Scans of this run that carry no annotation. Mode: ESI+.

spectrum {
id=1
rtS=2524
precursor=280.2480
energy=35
Mass;Relative %
149.1248;32
167.0132;7
193.1403;3
201.1015;12
204.9005;100
205.8075;9
233.0413;18
234.1407;11
235.0425;24
237.1364;4
238.0372;4
239.0512;3
240.1464;4
249.1572;25
261.1432;5
262.3138;6
263.1347;11
265.0645;6
}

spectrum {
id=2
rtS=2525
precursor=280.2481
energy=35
Mass;Relative %
149.0865;28
167.1355;7
192.8554;2
201.0995;16
204.8322;100
206.1558;4
221.1845;3
223.1235;4
232.9188;12
233.9560;12
235.1077;22
237.9489;3
239.0799;3
244.8993;2
249.1031;24
261.1917;4
263.0549;8
265.0889;4
}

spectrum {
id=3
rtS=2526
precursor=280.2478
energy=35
Mass;Relative %
149.0608;36
167.0248;11
193.1777;5
201.1388;12
202.0377;4
204.8909;100
206.0509;10
223.0378;4
232.9720;13
234.0838;15
235.0487;23
238.2681;4
240.2269;6
245.1581;5
249.1375;20
261.1482;8
262.1211;6
263.0134;11
}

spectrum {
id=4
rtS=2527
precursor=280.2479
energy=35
Mass;Relative %
149.0205;37
167.0748;8
193.1077;4
201.1259;12
202.1304;3
204.9086;100
206.0033;7
207.0683;4
220.8584;3
233.0094;24
235.2059;21
239.1070;3
240.0259;3
249.1640;21
261.1032;4
262.0992;4
262.9852;11
265.0766;3
}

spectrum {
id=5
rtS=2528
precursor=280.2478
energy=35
Mass;Relative %
149.1187;40
167.0697;14
193.0855;4
201.1541;18
204.2368;5
204.9030;100
205.9153;6
207.1502;5
221.0076;6
233.1044;16
234.2462;15
235.0340;19
237.9791;4
239.1762;3
240.1897;4
249.1406;23
262.2603;7
263.2086;9
}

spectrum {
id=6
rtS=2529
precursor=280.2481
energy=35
Mass;Relative %
149.0597;30
167.0500;8
193.0763;4
201.1427;13
204.8589;100
205.8885;5
221.1639;5
233.0495;15
234.0939;7
235.0427;23
238.0769;4
239.0365;3
248.9752;26
250.8209;3
261.0566;4
262.2000;6
263.0088;8
265.0275;5
}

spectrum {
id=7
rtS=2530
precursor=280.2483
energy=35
Mass;Relative %
149.0647;30
167.0316;5
201.1333;15
204.8810;100
206.0064;5
207.0438;3
233.0418;17
234.0608;11
235.1210;17
236.1403;3
238.0207;4
239.0743;5
239.9875;4
249.1384;16
260.9483;3
262.1843;4
263.1478;9
264.9605;6
}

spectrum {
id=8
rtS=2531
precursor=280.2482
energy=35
Mass;Relative %
149.1416;33
166.9820;13
193.1699;4
201.1185;18
202.9994;4
204.8658;100
205.8391;5
219.1908;3
220.9605;5
233.0848;9
234.0749;10
235.1891;26
237.2421;3
249.1102;27
261.0905;4
262.2575;4
263.1311;12
265.2231;7
}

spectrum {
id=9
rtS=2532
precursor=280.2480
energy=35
Mass;Relative %
149.0580;32
167.0789;10
201.1338;18
202.0868;5
204.8758;100
205.9266;10
221.0295;7
233.0016;17
234.0780;12
235.1231;25
236.1688;3
238.0393;5
239.9516;5
249.2421;21
261.1814;6
262.2204;3
263.1375;8
265.0910;7
}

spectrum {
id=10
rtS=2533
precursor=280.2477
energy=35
Mass;Relative %
149.1259;29
167.0832;10
193.0455;7
201.0870;17
202.1567;3
204.8712;100
205.8342;9
221.0885;3
233.1149;22
234.0538;12
235.0152;25
236.0628;4
237.9767;5
239.0703;5
248.9957;22
261.0320;3
263.2950;7
265.0919;6
}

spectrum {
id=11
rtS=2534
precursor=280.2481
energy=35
Mass;Relative %
149.1087;48
166.9903;9
201.0969;18
204.8616;100
205.9808;13
220.9818;6
233.0832;12
234.2154;10
235.1372;24
235.9219;3
239.0496;4
240.0178;4
249.0806;36
250.2868;5
260.9200;6
263.0038;16
263.8957;3
265.0818;6
}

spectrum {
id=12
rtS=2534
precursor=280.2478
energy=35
Mass;Relative %
149.0958;35
150.1127;3
167.0014;13
201.1959;14
204.8666;100
205.8556;8
221.0816;4
233.0578;28
234.1667;16
235.0911;27
236.1427;3
237.8788;5
240.0406;9
249.0372;18
252.9452;4
261.1074;6
263.1874;7
265.2078;9
}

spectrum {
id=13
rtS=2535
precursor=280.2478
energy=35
Mass;Relative %
149.0543;37
149.9144;3
167.1173;9
201.1588;18
204.8585;100
205.9549;7
220.9188;6
233.0207;14
234.0364;12
235.0087;23
236.0068;3
238.1240;5
249.1383;26
250.2468;4
261.0639;3
262.1015;6
263.0275;12
265.1678;8
}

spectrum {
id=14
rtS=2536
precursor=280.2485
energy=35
Mass;Relative %
149.0547;50
150.1709;3
167.0636;10
193.1497;3
201.1850;24
204.9484;100
206.0194;7
233.0619;17
234.1691;24
235.1995;30
236.1168;3
238.0815;7
239.0263;5
240.0099;6
249.1701;34
262.1163;3
263.0142;13
265.0423;6
}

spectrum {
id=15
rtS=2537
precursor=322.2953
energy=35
Mass;Relative %
149.1761;31
190.9729;29
209.1359;28
249.0580;34
258.9885;16
275.0073;33
276.1421;42
277.0078;100
278.0361;16
279.0485;20
280.1845;80
280.9943;65
281.9429;37
287.0283;18
299.1558;16
303.0725;69
304.0425;41
305.2288;60
}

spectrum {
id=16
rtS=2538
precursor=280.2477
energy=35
Mass;Relative %
149.0567;38
167.0837;14
201.1604;12
204.8441;100
205.8297;4
221.0254;3
233.0938;15
234.1677;13
234.9956;25
236.0436;3
237.0887;3
238.9496;5
240.0263;5
249.0584;27
253.0063;4
261.2130;4
263.1436;11
265.1805;6
}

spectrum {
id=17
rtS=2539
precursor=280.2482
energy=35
Mass;Relative %
149.0262;36
150.0016;4
167.0437;6
201.0207;18
204.8432;100
205.9777;15
223.0640;4
232.9636;20
234.1705;10
234.9546;22
238.1323;4
239.1215;7
249.0945;23
251.0631;4
261.2619;4
262.2945;5
263.0639;11
265.0731;6
}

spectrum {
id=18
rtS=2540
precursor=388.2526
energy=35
Mass;Relative %
371.1865;100
372.2292;11
}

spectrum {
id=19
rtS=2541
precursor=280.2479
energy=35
Mass;Relative %
149.1362;40
150.0998;3
167.0244;12
201.1041;12
204.9293;100
206.0918;8
221.0704;3
233.0030;14
234.0097;9
235.0537;30
238.0267;5
239.0608;4
239.8685;3
249.1614;24
251.0498;3
261.1902;7
263.0252;4
265.0867;5
}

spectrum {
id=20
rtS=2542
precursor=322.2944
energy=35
Mass;Relative %
149.1187;19
191.1329;15
193.2237;10
237.0063;9
258.8088;11
275.0659;23
276.1844;37
277.0982;100
279.1281;9
279.9927;84
281.0389;65
282.0341;45
287.1457;18
297.7985;9
303.0903;64
304.1670;31
305.2487;55
306.1792;8
}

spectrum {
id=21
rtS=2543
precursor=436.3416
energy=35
Mass;Relative %
149.1310;2
278.9557;2
390.9739;100
392.0670;4
}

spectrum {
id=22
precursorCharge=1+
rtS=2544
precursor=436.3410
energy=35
Mass;Relative %
149.0202;4
278.8896;3
390.9399;100
392.0481;4
}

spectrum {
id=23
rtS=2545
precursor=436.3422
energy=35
Mass;Relative %
149.1013;4
279.0114;3
390.9413;100
392.0062;5
}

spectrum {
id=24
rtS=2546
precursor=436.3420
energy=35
Mass;Relative %
149.1629;3
390.3826;12
391.0215;100
392.1494;4
}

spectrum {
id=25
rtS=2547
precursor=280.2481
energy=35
Mass;Relative %
149.0163;37
149.9614;3
167.0392;6
193.0229;4
201.1138;18
204.9302;100
205.9578;8
221.0840;5
223.0717;3
233.1770;18
234.1472;16
234.9961;26
237.9321;4
240.0941;3
249.0057;27
262.0948;4
263.1347;10
265.0177;5
}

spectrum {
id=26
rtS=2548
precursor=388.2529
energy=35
Mass;Relative %
371.2309;100
372.2526;14
}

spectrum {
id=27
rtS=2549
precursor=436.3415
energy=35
Mass;Relative %
149.1299;3
279.0453;2
390.9138;100
391.9946;4
}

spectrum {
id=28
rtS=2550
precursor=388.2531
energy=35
Mass;Relative %
371.2173;100
372.1735;13
}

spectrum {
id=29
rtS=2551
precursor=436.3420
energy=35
Mass;Relative %
149.0929;3
278.9255;2
390.9743;100
392.0206;5
}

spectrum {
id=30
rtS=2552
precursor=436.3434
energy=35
Mass;Relative %
279.0159;2
390.9296;100
391.9944;5
}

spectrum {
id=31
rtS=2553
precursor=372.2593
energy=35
Mass;Relative %
327.1855;100
328.3045;14
}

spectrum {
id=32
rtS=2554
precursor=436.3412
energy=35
Mass;Relative %
149.0913;3
390.9695;100
392.0758;4
}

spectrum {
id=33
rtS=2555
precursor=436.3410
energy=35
Mass;Relative %
148.9897;4
390.9600;100
391.9572;3
}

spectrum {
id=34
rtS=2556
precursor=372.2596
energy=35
Mass;Relative %
133.1779;3
327.1647;100
328.2971;14
}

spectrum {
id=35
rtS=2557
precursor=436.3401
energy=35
Mass;Relative %
149.1105;4
390.9395;100
391.9802;4
}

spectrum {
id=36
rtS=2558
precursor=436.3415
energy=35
Mass;Relative %
149.0685;3
260.2860;2
390.9575;100
392.0486;4
}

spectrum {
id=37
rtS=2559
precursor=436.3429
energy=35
Mass;Relative %
149.1471;3
390.9503;100
392.1557;3
}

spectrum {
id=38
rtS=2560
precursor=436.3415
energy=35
Mass;Relative %
148.9716;3
278.9538;2
390.9303;100
391.9948;3
}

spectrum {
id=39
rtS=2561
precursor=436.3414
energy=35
Mass;Relative %
149.1240;2
390.9172;100
391.9787;4
}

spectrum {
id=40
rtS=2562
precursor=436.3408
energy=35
Mass;Relative %
149.0386;3
278.9886;2
390.9224;100
392.1037;4
}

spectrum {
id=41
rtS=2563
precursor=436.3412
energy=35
Mass;Relative %
149.0080;3
279.0835;2
390.9480;100
392.0081;3
}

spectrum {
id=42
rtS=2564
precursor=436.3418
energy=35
Mass;Relative %
149.1090;3
390.9725;100
392.0139;4
}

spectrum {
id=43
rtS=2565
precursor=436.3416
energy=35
Mass;Relative %
149.0305;2
390.9657;100
392.0538;2
}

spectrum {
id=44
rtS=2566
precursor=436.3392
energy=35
Mass;Relative %
149.0467;4
279.0353;3
390.3706;14
390.9988;100
392.0299;6
}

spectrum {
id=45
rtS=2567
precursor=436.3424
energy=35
Mass;Relative %
149.1505;3
390.9570;100
391.9843;3
}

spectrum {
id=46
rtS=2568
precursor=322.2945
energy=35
Mass;Relative %
149.0448;17
190.9626;14
208.8658;13
249.2086;32
250.7369;10
259.2114;10
275.1210;38
276.1727;22
277.1890;100
278.0447;20
280.0408;54
281.0301;55
282.1270;47
287.0297;23
298.7823;18
303.1286;60
304.2571;14
305.1323;67
}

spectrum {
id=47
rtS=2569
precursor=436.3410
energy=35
Mass;Relative %
149.0948;3
279.0046;3
390.9637;100
392.0482;4
}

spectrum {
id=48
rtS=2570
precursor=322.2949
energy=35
Mass;Relative %
149.1828;12
156.0666;16
190.9971;22
193.1522;12
220.9996;12
249.1183;28
260.9878;11
275.1272;59
276.1142;29
277.1873;100
279.0937;13
279.8074;42
280.8509;57
281.8314;19
287.2638;24
303.0957;37
304.0994;19
305.1605;46
}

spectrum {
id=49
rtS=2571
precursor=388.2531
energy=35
Mass;Relative %
371.1920;100
372.2884;13
}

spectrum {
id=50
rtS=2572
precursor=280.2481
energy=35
Mass;Relative %
149.1246;32
150.1363;4
166.8745;6
193.0845;4
201.1389;23
204.8996;100
205.9249;8
219.2123;4
233.0688;20
234.1090;8
235.0301;26
238.1298;4
239.1522;5
240.2162;5
249.1243;25
261.1056;9
263.1889;11
265.1846;5
}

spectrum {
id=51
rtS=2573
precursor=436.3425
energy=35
Mass;Relative %
149.1384;3
390.9385;100
392.0009;4
}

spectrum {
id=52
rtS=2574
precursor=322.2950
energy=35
Mass;Relative %
149.0870;15
189.1620;9
190.8373;10
209.0541;17
249.1734;48
266.2412;16
267.3100;8
275.1080;29
276.1464;35
277.1313;100
279.7704;62
280.9399;69
282.0638;71
287.2563;17
298.9876;11
303.1295;63
304.1412;32
304.9678;34
}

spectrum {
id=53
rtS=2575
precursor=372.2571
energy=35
Mass;Relative %
133.1614;2
327.1665;100
328.2000;13
}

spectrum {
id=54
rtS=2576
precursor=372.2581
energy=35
Mass;Relative %
133.1436;3
327.1876;100
328.1726;13
}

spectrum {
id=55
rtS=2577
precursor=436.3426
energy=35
Mass;Relative %
149.0943;3
390.9371;100
391.9632;3
}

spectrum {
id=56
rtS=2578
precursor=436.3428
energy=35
Mass;Relative %
149.1674;3
279.1216;2
390.9690;100
392.0116;3
}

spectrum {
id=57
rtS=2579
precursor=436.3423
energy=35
Mass;Relative %
149.1122;3
390.9082;100
392.0023;4
}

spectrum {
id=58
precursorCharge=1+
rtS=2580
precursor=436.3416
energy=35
Mass;Relative %
149.0557;3
390.9456;100
392.0341;4
}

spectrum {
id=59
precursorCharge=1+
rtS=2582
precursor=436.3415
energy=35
Mass;Relative %
149.0947;3
390.9200;100
392.1074;3
}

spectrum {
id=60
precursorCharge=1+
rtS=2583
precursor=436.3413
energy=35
Mass;Relative %
149.0900;3
278.9541;2
390.9473;100
392.0683;4
}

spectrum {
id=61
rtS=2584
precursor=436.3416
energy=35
Mass;Relative %
149.1094;3
390.9976;100
392.0132;4
}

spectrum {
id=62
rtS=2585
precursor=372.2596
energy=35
Mass;Relative %
133.1771;3
327.1987;100
328.2103;14
}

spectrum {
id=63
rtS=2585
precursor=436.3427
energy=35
Mass;Relative %
149.1770;2
279.0363;2
390.9657;100
391.9379;4
}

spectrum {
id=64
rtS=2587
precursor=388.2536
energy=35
Mass;Relative %
371.1782;100
372.2524;12
}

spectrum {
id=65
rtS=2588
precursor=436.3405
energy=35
Mass;Relative %
149.0963;3
260.7531;2
390.9201;100
391.9195;4
}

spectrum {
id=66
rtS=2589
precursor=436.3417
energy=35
Mass;Relative %
148.9952;4
278.9735;2
390.9184;100
392.0361;4
}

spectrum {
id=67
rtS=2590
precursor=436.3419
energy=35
Mass;Relative %
149.1045;3
390.9904;100
392.1159;3
}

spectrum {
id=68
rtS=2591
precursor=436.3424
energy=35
Mass;Relative %
149.1287;3
278.8676;2
390.9236;100
391.9697;4
}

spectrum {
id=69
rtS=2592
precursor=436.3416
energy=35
Mass;Relative %
149.1352;4
279.0370;2
390.9505;100
392.0428;5
}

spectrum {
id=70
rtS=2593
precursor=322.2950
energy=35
Mass;Relative %
156.0408;44
190.9052;25
209.1521;27
215.1007;18
220.8772;15
249.0052;58
263.0799;18
275.0283;28
276.1502;44
277.0099;100
280.1041;54
281.0035;63
282.1765;23
285.2908;23
286.8364;33
303.1373;55
304.1680;20
304.9952;90
}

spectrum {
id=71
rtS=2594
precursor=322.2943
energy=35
Mass;Relative %
149.1755;19
190.8105;17
209.0608;22
249.0478;24
260.2572;18
262.9752;15
265.2048;12
274.9866;28
276.1066;20
277.1520;100
279.1986;13
279.9515;44
281.0175;73
282.0892;31
303.1663;38
304.3369;16
305.2247;63
308.2102;14
}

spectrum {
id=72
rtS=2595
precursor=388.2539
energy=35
Mass;Relative %
371.1681;100
372.1699;12
}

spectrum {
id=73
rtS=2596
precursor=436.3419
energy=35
Mass;Relative %
149.1501;3
279.0128;2
390.9443;100
392.0172;5
}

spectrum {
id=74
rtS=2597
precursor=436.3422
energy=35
Mass;Relative %
149.0384;3
279.0439;2
390.9543;100
392.0077;5
}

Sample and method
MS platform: LTQ-FT (Thermo Fisher Scientific)
Sample: blank injection
Dataset: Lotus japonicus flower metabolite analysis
